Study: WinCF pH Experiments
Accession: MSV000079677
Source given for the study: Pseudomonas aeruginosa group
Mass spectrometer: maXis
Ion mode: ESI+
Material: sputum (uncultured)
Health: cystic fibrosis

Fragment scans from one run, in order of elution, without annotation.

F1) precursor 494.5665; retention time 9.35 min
strong (>30%): 494.5668
medium (5-30%): 184.0713 242.2860
weak (<5%): 96.0897 97.1018 109.1003 147.0861 151.1519 187.9208 208.1188 230.2545 242.0911 247.2025 269.2477 269.3031 270.3316 271.3163 416.1149 417.3729 451.2742 453.3415 492.5526

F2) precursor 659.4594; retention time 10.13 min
strong (>30%): 659.4572
medium (5-30%): 117.1070 223.1433 235.1178 239.0970 247.2057 269.1508 276.1472 284.2057 291.2290 292.1610 293.7685 333.1446 354.2038 417.2684 465.3283 466.3369 487.3134 577.4586 599.4375 600.4379 620.4837

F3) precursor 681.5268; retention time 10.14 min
strong (>30%): 163.0775 181.0513 184.0730 209.0832 235.0602 253.0703 678.4240 679.4388
medium (5-30%): 151.0809 181.0874 207.0643 221.0799 239.0931 254.0677 255.0701 309.1305 322.3098 327.1400 466.3275 577.5086 637.4765 677.4179

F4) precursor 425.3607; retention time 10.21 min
strong (>30%): 425.3596
medium (5-30%): 106.0632 107.0811 109.0989 110.0720 121.0986 123.1150 125.0948 132.1048 134.0977 184.0334 184.0698 198.2236 226.2539 235.2398 263.1374 308.2873 311.2892 324.3265 324.3537 331.2174 405.3660

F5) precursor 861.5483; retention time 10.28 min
strong (>30%): 415.1773 471.2381 527.2996 528.3035 581.2401 619.2905
medium (5-30%): 163.1077 184.0747 267.1275 416.1781 472.2408 563.2296 576.0667 582.2435 583.3663 637.3016 638.3038 639.4290 675.3513 693.3655 696.3921 732.4003

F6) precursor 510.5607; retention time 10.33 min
strong (>30%): 508.5771 510.5611
medium (5-30%): 71.9679 84.0925 97.1173 121.0985 149.0549 177.1470 179.1449 210.2086 238.7313 254.2829 256.2661 256.3170 258.2782 282.3140 286.1359 305.2895 457.8937 492.5491 493.5644
weak (<5%): 267.3063

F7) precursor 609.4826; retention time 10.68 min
strong (>30%): 174.1262 202.1269 204.1374 205.1470 276.1264
medium (5-30%): 106.0694 110.0741 116.0757 121.0658 132.0980 153.0494 175.1272 184.0731 192.1377 202.1599 220.1396 239.0572 276.2829 277.1266 294.1357 312.3354 350.2021

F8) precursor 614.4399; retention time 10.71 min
strong (>30%): 614.4387
medium (5-30%): 104.1051 118.0874 124.0876 138.0607 141.0737 181.0546 184.0701 188.0709 191.1035 193.0884 202.0754 205.1416 221.0817 267.1027 279.0224 283.2821 316.1201 390.1967 391.1877 502.3161 503.3146

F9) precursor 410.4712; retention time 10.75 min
strong (>30%): 410.4725
medium (5-30%): 93.0740 102.0907 109.0990 125.0015 135.1149 140.1072 153.0691 166.1172 177.1684 191.1446 192.8578 207.1792 214.2502 228.2498 238.8698 264.2738 277.2618 286.3043 290.1549 333.3337 348.3240

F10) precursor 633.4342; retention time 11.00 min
strong (>30%): 633.4371
medium (5-30%): 124.0853 136.0755 173.1014 193.9027 195.0726 241.0807 242.0849 250.2560 282.2690 292.2274 355.1275 395.2214 440.3701 449.2453 457.4519 519.3580 521.3137 523.3228 523.4386 578.3863 631.4830

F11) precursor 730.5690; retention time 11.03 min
strong (>30%): 184.0738
medium (5-30%): 97.0645 235.0916 279.0831 294.3152 337.2746 339.2859 340.2922 392.2903 686.4293
weak (<5%): 95.0849 98.9814 307.2984 308.3074 338.2819 390.2809 393.2920 393.3661 590.5592 621.3757 685.4219 687.4553

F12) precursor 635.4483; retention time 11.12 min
strong (>30%): 633.4380 635.4483
medium (5-30%): 521.3117 522.3148 523.3217 529.4319 588.5532 632.4854
weak (<5%): 101.0630 133.1030 135.1219 177.0891 242.1284 264.2695 301.1295 326.2227 362.3792 407.3706 487.4294 494.5693 521.7621 576.9360

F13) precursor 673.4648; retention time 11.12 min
strong (>30%): 184.0738 673.4662
medium (5-30%): 94.0720 101.0690 124.9994 177.0838 181.0525 236.0946 254.1770 264.1642 264.2664 281.0948 310.3066 313.2849 321.2406 336.2400 337.2797 339.2910 549.4031 631.5059 671.5596 671.6240

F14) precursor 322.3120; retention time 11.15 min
strong (>30%): 322.3083
medium (5-30%): 79.0524 97.0509 110.0615 123.1152 124.0853 133.1053 135.1010 137.0930 137.1349 138.0630 138.1261 148.0980 150.1102 195.0809 211.1321 215.1077 249.1477 263.0732 278.1596 309.1643 320.1955

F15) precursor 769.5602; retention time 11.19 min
strong (>30%): 184.0728
medium (5-30%): 130.1042 146.9798 164.0114 169.0791 185.0727 221.1494 315.1097 341.7441 363.1663 363.2895 433.3319 441.2464 626.5143 627.5339 628.5212 629.5511 645.5392 661.4236 709.4990 729.4784 766.1671

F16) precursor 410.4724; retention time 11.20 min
strong (>30%): 410.4733
medium (5-30%): 79.0676 92.0278 101.0728 109.0980 123.1127 124.0862 142.1284 145.1013 165.1114 186.0803 186.2253 191.1443 193.1586 242.2859 245.1126 252.2680 264.2638 266.1835 286.3106 296.3327 340.3488

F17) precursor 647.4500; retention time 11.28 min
strong (>30%): 647.4506
medium (5-30%): 190.1226 211.0643 229.0760 264.2699 276.1597 282.2786 286.1472 287.1525 304.1526 322.1663 378.2260 462.2774 535.3272
weak (<5%): 281.1450 332.1496 423.2003 434.3033 490.3513 507.0070 518.3511 643.5115

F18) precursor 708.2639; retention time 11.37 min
strong (>30%): 184.0755 667.2391 668.2404 669.2386
medium (5-30%): 151.1203 185.0788 279.0866 291.2261 322.1284 335.0650 337.2104 339.2979 345.2334 390.4271 521.7169 607.5944 651.2098 667.4708 667.7386 670.2412 670.4733 706.5236

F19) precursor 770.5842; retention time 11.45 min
strong (>30%): 184.0751 269.0995
medium (5-30%): 96.0898 102.0988 118.0859 124.9972 144.1192 146.9874 164.0208 191.1832 201.8324 207.9985 251.0926 258.1891 263.1024 279.0869 307.0779 307.1058 311.1144 325.0974 383.2568 724.5099

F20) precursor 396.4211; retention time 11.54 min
strong (>30%): 396.4192
medium (5-30%): 102.0928 108.0874 116.1090 127.0748 134.0979 144.1371 170.1044 172.1706 172.1882 200.2050 215.1792 219.2205 227.9678 228.2342 230.1490 256.2761 270.1880 287.2335 377.3103 394.3014 394.3491

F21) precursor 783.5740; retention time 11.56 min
strong (>30%): 146.9809 184.0752
medium (5-30%): 176.1328 200.1640 208.0042 222.1499 251.0964 269.1095 294.3212 295.3178 307.2973 330.2707 333.3376 361.2826 389.3122 390.2973 394.7752 456.2540 582.4926 639.5789 780.5506 783.5644

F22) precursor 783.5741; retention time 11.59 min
strong (>30%): 184.0745
medium (5-30%): 53.9292 109.0982 111.0817 116.0362 118.0901 144.8742 146.9812 247.2057 250.1555 251.0995 269.1003 337.3015 338.2915 492.3481 514.3646 548.3086 593.4967 597.4160 599.5168 722.4807 780.5847

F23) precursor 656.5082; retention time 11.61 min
strong (>30%): 225.0757
medium (5-30%): 81.9822 87.0994 101.0768 114.8655 132.0979 151.0735 151.1493 152.0770 155.1494 166.1093 179.0714 179.1076 180.0772 197.0834 226.0769 226.1374 243.0898 256.2947 283.2625 296.1959 467.3294

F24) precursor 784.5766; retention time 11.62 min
strong (>30%): 184.0735
medium (5-30%): 124.9991 133.0821 146.9832 156.1511 175.1472 177.1655 185.0791 269.1027 307.3037 308.1511 311.2996 316.6817 337.2768 381.2001 389.3102 391.3236 473.1660 506.3659 723.5403 782.5519 784.5806

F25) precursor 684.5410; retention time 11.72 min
strong (>30%): 225.0764
medium (5-30%): 84.0034 89.0621 116.0683 179.0747 184.0741 190.1402 197.0865 207.0645 225.1166 226.0831 251.1689 264.1263 267.0929 271.2216 355.2048 355.2401 362.3527 395.2217 454.3793 521.7259 684.5422

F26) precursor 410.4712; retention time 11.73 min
strong (>30%): 410.4724
medium (5-30%): 77.0411 86.0969 107.0648 121.0626 154.0866 159.1464 180.1683 184.0802 187.0391 214.2530 217.1271 228.2307 235.2341 256.2634 264.2708 281.8753 309.1749 331.2866 345.7765 359.3281 364.0916

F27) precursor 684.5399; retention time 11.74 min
strong (>30%): 225.0761
medium (5-30%): 85.0982 86.0932 115.9741 117.9368 123.0424 133.0659 179.0726 180.0748 192.1420 197.0823 207.0638 208.0738 226.0806 243.0866 244.0936 255.2619 264.1253 355.2048 393.2283 467.3902 468.3318

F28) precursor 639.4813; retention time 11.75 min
strong (>30%): 225.0767
medium (5-30%): 107.0914 111.1173 133.0626 151.0771 161.0669 179.0717 189.0575 194.1048 197.0822 207.0658 208.0681 226.0807 226.1107 264.1237 636.6260
weak (<5%): 115.0639 132.1003 135.1218 180.0732 218.1166 227.0952

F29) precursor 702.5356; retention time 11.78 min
strong (>30%): 337.2740 339.2880 364.2596
medium (5-30%): 81.0795 93.0710 96.0917 115.9312 121.1008 137.1349 148.0882 189.1353 207.0676 225.0850 246.1378 266.2893 278.2589 337.3254 338.2803 340.2846 364.2202 365.2642 559.5057

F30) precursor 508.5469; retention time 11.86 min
strong (>30%): 508.5461
medium (5-30%): 254.2853 256.2641 258.2790 284.2960 286.3089 492.5497 493.5623
weak (<5%): 83.0877 85.1038 97.1020 105.0708 149.1353 225.2212 226.2560 255.2896 283.3291 341.3626 450.5277 453.0628 493.5048 506.5518

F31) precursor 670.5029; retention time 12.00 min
strong (>30%): 670.5006
medium (5-30%): 133.0893 177.0882 177.1288 181.0564 189.1055 197.1885 205.1423 266.1743 282.1757 283.2653 337.2356 353.2759 428.2394 429.2785 446.2500 447.2528 553.5016 558.3765 559.3721 583.5198 667.4050

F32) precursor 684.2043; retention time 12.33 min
strong (>30%): 359.0278 429.0881 430.0894 431.0873
medium (5-30%): 178.1142 221.0812 224.2524 225.0614 277.1428 299.0648 307.1578 311.1931 314.3094 355.0699 359.0849 360.0304 400.9868 415.1100 445.1301 475.0031 489.0499 684.2015

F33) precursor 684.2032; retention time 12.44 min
strong (>30%): 149.0439 207.0336 221.0824 222.0870 225.0428 239.0977 285.0081 299.0597 341.0162 355.0689 356.0704 357.0664 359.0294 360.0307 361.0250 429.0889
medium (5-30%): 147.0650 281.0538 342.0207 418.9945 430.0891 475.0034

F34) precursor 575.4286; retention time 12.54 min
strong (>30%): 575.4242
medium (5-30%): 91.0580 135.1166 193.1203 196.0929 205.0817 227.0714 230.1852 249.1316 261.1584 317.2839 355.2363 381.3483 417.3568 446.0618 463.3024 464.2995 477.1966 505.4368 515.4761 531.3088 536.5774

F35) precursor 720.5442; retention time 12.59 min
strong (>30%): 184.0752 608.4226 720.5428
medium (5-30%): 86.0951 89.0603 95.0890 99.0884 164.0045 242.2908 278.1434 285.2999 306.1383 320.1942 326.1512 345.1782 391.2604 425.3136 432.2782 548.3969 609.4210 679.4732 700.7067

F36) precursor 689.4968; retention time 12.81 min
strong (>30%): 689.4940
medium (5-30%): 167.0794 173.1564 184.0740 193.1257 226.2393 239.0524 240.0911 241.0716 251.1247 284.0988 295.1230 360.0518 362.0154 421.2562 430.0860 431.0792 577.3652 578.3840 579.3829 687.5366 687.6598

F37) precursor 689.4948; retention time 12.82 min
strong (>30%): 689.4933
medium (5-30%): 113.0724 124.0852 178.1035 184.0764 195.0780 241.0722 252.9706 253.1224 279.0453 297.1426 313.1332 351.2272 356.0681 360.0242 361.9398 405.2615 431.0893 577.3739 579.3705 580.3972 686.5336

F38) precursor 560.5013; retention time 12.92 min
strong (>30%): 560.5022
medium (5-30%): 98.0759 122.0720 134.1094 177.0548 218.1359 224.1276 227.1853 257.1935 305.2137 343.3339 367.2581 400.2605 432.4185 470.3649 477.3922 489.4723 516.7706 557.3151 557.5873 558.5052 558.5594

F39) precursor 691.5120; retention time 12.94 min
strong (>30%): 689.4934 691.5092
medium (5-30%): 89.0565 101.0770 121.0616 127.1174 184.0760 189.1465 201.1693 310.2875 363.3183 388.3207 393.1892 552.3379 555.5145 564.1970 577.3738 579.1202 579.3885 583.9857 629.4547 673.5187

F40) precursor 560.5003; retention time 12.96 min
strong (>30%): 560.5006
medium (5-30%): 165.0940 214.1234 237.7620 260.2852 269.2477 284.2932 339.7665 354.3076 379.2084 431.3029 443.4499 454.4172 496.4762 499.2705 513.4638 522.5568 528.5219 546.5783 557.5242 558.4557 558.5637

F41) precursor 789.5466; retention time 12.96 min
strong (>30%): 184.0727 789.5497
medium (5-30%): 125.0060 133.0869 185.0726 251.0966 261.0807 276.1244 279.0854 297.1018 353.0404 354.1543 481.2433 492.3832 603.5502 604.5403 605.5612 607.5420 612.4791 729.5391 730.5155 787.5900

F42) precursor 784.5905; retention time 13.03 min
strong (>30%): 184.0739 207.1046 279.0867 297.0993 353.1634
medium (5-30%): 124.1053 185.0760 235.0969 251.0996 261.0748 280.0875 281.1381 292.1596 298.0985 340.3040 390.2985 392.2261 406.2823 409.2824 425.2640 596.4204 707.3727

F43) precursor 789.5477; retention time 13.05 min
strong (>30%): 789.5461
medium (5-30%): 91.0523 127.0322 164.0078 184.0753 207.1037 217.1241 227.1972 236.0965 279.0899 297.0989 298.1028 353.1549 354.1619 603.5444 605.5530 605.6993 606.5543 729.5214 730.5308 786.5913 787.5954

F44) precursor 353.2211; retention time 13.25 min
strong (>30%): 124.0852 148.0882 230.1399 231.1229
medium (5-30%): 108.0026 121.1009 133.0594 134.0725 149.0894 172.0916 176.9806 189.1165 190.0986 203.9077 205.0560 213.1472 232.1242 266.0043 284.2966 288.0055 290.8530 317.2945

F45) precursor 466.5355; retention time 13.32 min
strong (>30%): 184.0742 466.5334
medium (5-30%): 146.9964 147.0139 149.1371 161.9700 163.1206 167.0410 181.1382 207.0650 208.1161 211.9331 212.0199 220.0426 226.1588 228.9414 285.9590 293.0813 320.9985 343.9088 392.8109 436.2008

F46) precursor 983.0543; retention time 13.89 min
strong (>30%): 922.0031
medium (5-30%): 82.9553 155.0800 209.2299 643.3138 719.7281 750.1903 757.0661 765.7819 773.8784 777.8373 779.2072 781.6506 818.4420 820.5759 851.0444 884.5317 922.9994 924.0594 927.0953 937.8514 960.6276
